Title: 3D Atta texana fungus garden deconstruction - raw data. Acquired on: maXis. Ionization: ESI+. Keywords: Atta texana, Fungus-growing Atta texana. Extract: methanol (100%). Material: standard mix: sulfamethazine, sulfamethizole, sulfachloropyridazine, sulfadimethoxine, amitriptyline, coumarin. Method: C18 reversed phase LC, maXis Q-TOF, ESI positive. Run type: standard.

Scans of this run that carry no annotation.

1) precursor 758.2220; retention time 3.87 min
299.0608/100%|167.0549/51%|355.0686/45%|359.0255/42%|239.0949/40%|415.0302/22%|149.0459/21%|360.0301/18%|300.0610/18%|225.0430/15%|429.0869/14%|223.0636/14%|240.0935/14%|241.0957/13%|281.0504/12%|416.0316/11%|430.0878/10%|505.0994/9%|326.9648/9%|283.0432/9%|503.1135/9%|301.0637/9%

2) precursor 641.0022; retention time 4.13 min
602.0190/100%|347.9399/36%|109.0635/35%|312.9091/27%|333.0972/27%|623.0359/26%|461.0850/25%|315.0022/24%|409.0279/24%|418.9942/23%|517.9991/23%|599.0229/23%|180.9327/22%|393.0317/20%|207.1055/20%|331.2160/20%|409.1030/20%|477.9824/20%|617.9095/20%|251.0129/20%|541.8513/20%

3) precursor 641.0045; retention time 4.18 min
602.0276/100%|579.0261/60%|420.9676/51%|225.1111/47%|287.1411/45%|121.1055/44%|604.0182/43%|203.0636/39%|641.0103/39%|299.8752/37%|165.0871/36%|263.1259/35%|406.8961/35%|295.8734/35%|540.8987/34%|197.1178/34%

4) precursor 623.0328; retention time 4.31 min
540.0054/100%|623.0316/94%|477.9890/35%|558.0151/26%|475.9933/23%|393.9695/23%|455.9877/20%|415.9723/16%|413.9771/13%|331.9540/12%|541.0081/11%|351.9589/8%|457.9828/7%|289.9419/6%|291.9374/6%|395.9650/5%|478.9900/5%|373.9637/5%|311.9490/5%|559.0224/5%|353.9576/4%|329.9554/4%

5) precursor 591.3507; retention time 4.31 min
278.1904/100%|233.1324/25%|279.1942/22%|234.1355/4%|191.0861/3%|117.0699/2%|105.0701/2%|280.1966/1%|218.1087/1%|155.0855/1%

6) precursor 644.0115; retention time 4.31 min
278.1919/100%|602.0329/17%|279.1965/10%|383.8256/7%|558.7557/7%|132.9846/7%|192.0932/6%|455.9869/6%|280.2004/6%|518.0104/6%|225.0031/5%|189.0115/5%|233.1312/5%|252.9699/5%|455.1741/5%|367.2081/5%|230.0857/5%|541.9566/5%|337.0553/4%|374.1856/4%|540.9831/4%|566.8090/4%

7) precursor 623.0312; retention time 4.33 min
623.0323/100%|540.0056/100%|477.9894/43%|558.0167/34%|393.9701/28%|475.9923/27%|455.9857/18%|413.9783/15%|415.9748/15%|541.0079/13%|331.9547/13%|351.9610/8%|289.9436/6%|287.9478/6%|457.9873/6%|353.9598/5%|311.9483/5%|395.9682/5%|373.9638/5%|291.9358/4%|391.9760/4%|292.9229/4%

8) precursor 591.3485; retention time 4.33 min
278.1891/100%|233.1326/26%|279.1920/22%|234.1360/4%|191.0862/3%|105.0701/3%|117.0716/2%|280.1978/2%|155.0832/2%|205.1000/2%|218.1091/2%

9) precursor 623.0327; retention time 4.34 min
540.0078/100%|623.0337/86%|477.9891/34%|558.0187/34%|393.9704/22%|475.9944/22%|455.9879/20%|413.9786/18%|541.0095/13%|415.9714/13%|331.9548/12%|351.9596/12%|289.9438/8%|457.9842/7%|353.9564/7%|269.9364/6%|478.9897/6%|559.0201/5%|290.9280/5%|311.9471/5%|287.9489/5%|333.9478/4%

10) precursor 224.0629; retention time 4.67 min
207.0310/100%|209.0109/81%|120.0824/71%|167.0827/70%|191.0067/69%|169.0377/67%|167.0659/58%|194.9505/52%|121.0289/47%|159.0438/44%

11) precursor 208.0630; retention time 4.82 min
184.1123/100%|196.1081/21%|183.1098/14%|167.0720/13%|145.9847/12%|149.0580/11%|95.0846/10%|113.9651/10%

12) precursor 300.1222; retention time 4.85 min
268.0953/100%|286.1093/34%|269.1021/31%|287.1121/9%|212.1090/8%|184.1087/5%|240.1038/5%|213.1076/4%|233.0694/3%|152.9811/2%|189.8939/2%|193.0004/2%|190.0977/2%|297.0211/2%|270.1103/2%|272.0962/2%|245.0752/2%|285.1041/2%|288.1278/2%|195.1637/2%

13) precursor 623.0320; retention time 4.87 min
540.0070/100%|623.0323/88%|558.0167/36%|477.9909/36%|475.9930/24%|393.9713/22%|455.9886/21%|413.9778/15%|415.9728/15%|541.0096/12%|351.9608/12%|331.9530/10%|289.9441/8%|457.9843/6%|287.9465/5%|353.9549/5%|329.9611/5%|559.0189/5%|269.9419/4%|125.9916/4%|395.9676/4%|274.9330/4%

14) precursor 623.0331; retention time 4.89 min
540.0061/100%|623.0301/86%|477.9884/44%|558.0161/32%|393.9708/23%|475.9922/22%|455.9869/19%|415.9713/17%|541.0101/15%|413.9779/11%|289.9429/10%|331.9525/9%|351.9589/9%|457.9817/6%|478.9894/6%|373.9645/5%|290.9265/5%|395.9706/5%|329.9578/4%|349.9666/4%|353.9558/4%|333.9492/4%

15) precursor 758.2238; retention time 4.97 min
299.0609/100%|359.0241/33%|239.0958/28%|167.0555/21%|225.0479/18%|355.0706/17%|415.0414/17%|300.0667/15%|431.0867/12%|149.0412/11%|281.0523/10%|221.0861/10%|455.4595/9%|140.0682/9%|223.0650/9%|344.9663/8%|301.0617/7%|622.0256/7%|429.0941/7%|360.0337/7%|503.1168/7%|601.2040/6%

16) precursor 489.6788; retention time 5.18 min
342.1179/100%|333.1123/44%|328.1014/28%|489.6815/13%|343.1211/10%|319.0964/9%|314.0862/9%|268.0954/9%|334.1128/5%|354.1277/3%|388.1057/3%|329.1050/3%|305.0798/2%|344.1145/2%|286.1074/2%|333.2561/2%|269.0984/2%|335.1065/1%|340.1125/1%|316.0842/1%

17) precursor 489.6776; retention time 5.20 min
342.1172/100%|333.1117/46%|328.1011/29%|489.6788/14%|314.0863/10%|343.1196/9%|268.0960/9%|319.0956/8%|334.1115/5%|354.1265/3%|388.1054/3%|329.1051/2%|305.0807/2%|269.0989/2%|344.1154/2%|333.2569/2%|286.1067/2%|335.1078/1%|340.1119/1%|378.0847/1%

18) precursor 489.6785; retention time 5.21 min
342.1188/100%|333.1135/40%|328.1030/38%|268.0980/18%|314.0881/15%|319.0976/10%|343.1219/10%|489.6825/8%|388.1052/7%|354.1281/6%|286.1085/5%|334.1070/4%|329.1051/4%|269.0990/3%|344.1144/3%|333.2469/3%|305.0825/2%|316.0855/2%|340.1134/2%|378.0839/2%|335.1000/1%|320.0989/1%

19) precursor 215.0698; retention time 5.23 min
212.1083/100%|184.1091/81%|125.0912/66%|149.9391/60%|139.0284/57%|133.1009/50%|151.1243/50%|156.0757/48%|165.0045/48%|190.0896/48%|170.9555/45%|131.9288/44%|185.1118/41%|133.9279/38%|109.0994/37%

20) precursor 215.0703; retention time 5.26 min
213.1194/100%|149.9373/98%|107.0843/78%|187.1164/67%|109.0701/61%|175.0756/55%|210.0876/52%|212.1033/52%|138.0902/50%|121.0113/49%|110.0631/46%|171.0817/46%|172.1127/46%|173.0814/46%|184.1111/43%|170.0970/42%|188.9754/41%

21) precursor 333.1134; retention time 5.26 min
268.0959/100%|308.0894/62%|269.0990/35%|212.1067/33%|286.1071/32%|316.0869/26%|242.1208/19%|280.0701/15%|317.0916/11%|222.0720/9%|287.1070/8%|183.1046/7%|294.0338/7%|229.0859/7%|149.0616/7%|184.1113/7%|233.0900/7%|299.0763/7%|158.9940/7%|326.1013/7%|270.1220/7%|206.9965/6%

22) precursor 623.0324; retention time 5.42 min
540.0048/100%|623.0309/86%|477.9896/39%|558.0148/38%|475.9917/30%|393.9702/24%|455.9868/22%|415.9727/16%|541.0085/16%|413.9774/15%|331.9534/14%|351.9577/8%|289.9428/8%|290.9280/7%|287.9457/6%|457.9821/6%|395.9633/6%|478.9883/6%|329.9572/5%|353.9563/5%|373.9641/5%|333.9504/5%

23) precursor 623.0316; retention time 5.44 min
540.0055/100%|623.0310/88%|477.9890/38%|558.0154/34%|393.9706/26%|475.9921/25%|455.9855/20%|415.9723/17%|413.9755/15%|541.0095/14%|331.9532/13%|351.9616/11%|457.9811/8%|289.9437/8%|287.9465/6%|329.9600/6%|478.9860/5%|269.9362/5%|204.9732/5%|290.9258/5%|333.9508/4%|352.9443/4%

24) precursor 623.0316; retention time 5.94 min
540.0084/100%|623.0345/89%|558.0195/33%|477.9899/33%|393.9704/23%|455.9889/22%|413.9779/19%|475.9921/17%|415.9738/13%|351.9601/11%|331.9538/10%|541.0076/9%|457.9829/7%|289.9455/6%|478.9886/6%|287.9473/5%|395.9685/5%|333.9499/5%|349.9654/5%|309.9531/4%|269.9362/4%|391.9721/4%

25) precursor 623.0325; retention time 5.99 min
540.0054/100%|623.0320/88%|477.9861/44%|558.0147/35%|393.9700/25%|455.9848/22%|475.9944/21%|415.9722/16%|413.9773/16%|541.0071/14%|351.9597/12%|331.9528/9%|457.9860/7%|289.9437/7%|329.9608/6%|371.9672/6%|373.9638/6%|353.9531/5%|349.9660/5%|395.9651/5%|391.9769/5%|478.9870/5%

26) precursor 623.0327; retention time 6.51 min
540.0071/100%|623.0336/92%|477.9901/43%|558.0187/33%|475.9936/25%|393.9719/23%|455.9875/23%|331.9531/17%|413.9773/17%|415.9723/16%|541.0133/11%|457.9811/8%|289.9413/8%|351.9627/7%|353.9554/6%|373.9649/6%|478.9853/6%|287.9468/6%|269.9357/5%|291.9422/5%|245.9400/5%|290.9310/4%

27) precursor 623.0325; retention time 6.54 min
540.0050/100%|623.0305/91%|477.9877/42%|558.0165/34%|475.9937/27%|393.9701/24%|455.9867/22%|413.9765/18%|415.9706/16%|331.9525/15%|541.0082/14%|351.9619/9%|457.9847/7%|478.9891/7%|353.9550/7%|289.9432/7%|373.9647/7%|559.0193/6%|287.9485/6%|329.9567/5%|269.9379/5%|333.9518/5%

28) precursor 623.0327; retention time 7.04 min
540.0042/100%|623.0304/95%|477.9868/41%|558.0154/30%|475.9925/27%|393.9696/26%|455.9865/24%|413.9764/19%|415.9717/19%|331.9532/15%|541.0120/14%|351.9608/10%|289.9418/10%|457.9824/8%|333.9503/8%|395.9635/7%|291.9391/6%|353.9535/6%|373.9666/6%|329.9586/6%|248.9827/6%|245.9386/5%

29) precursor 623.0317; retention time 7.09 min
540.0072/100%|623.0326/86%|477.9899/45%|558.0188/28%|393.9706/24%|475.9946/23%|455.9872/22%|415.9737/18%|413.9776/18%|541.0109/14%|331.9544/14%|289.9456/10%|351.9611/10%|457.9850/7%|291.9378/7%|311.9481/6%|204.9705/6%|269.9387/5%|290.9284/5%|329.9564/5%|333.9483/5%|416.9643/5%

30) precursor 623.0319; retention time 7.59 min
540.0063/100%|623.0311/77%|477.9895/48%|558.0171/37%|393.9716/25%|455.9864/20%|475.9951/19%|413.9771/17%|541.0084/15%|415.9747/12%|331.9533/12%|351.9612/9%|289.9430/7%|291.9362/5%|478.9893/5%|457.9850/5%|391.9741/5%|269.9399/5%|309.9529/4%|373.9644/4%|395.9659/4%|287.9461/4%
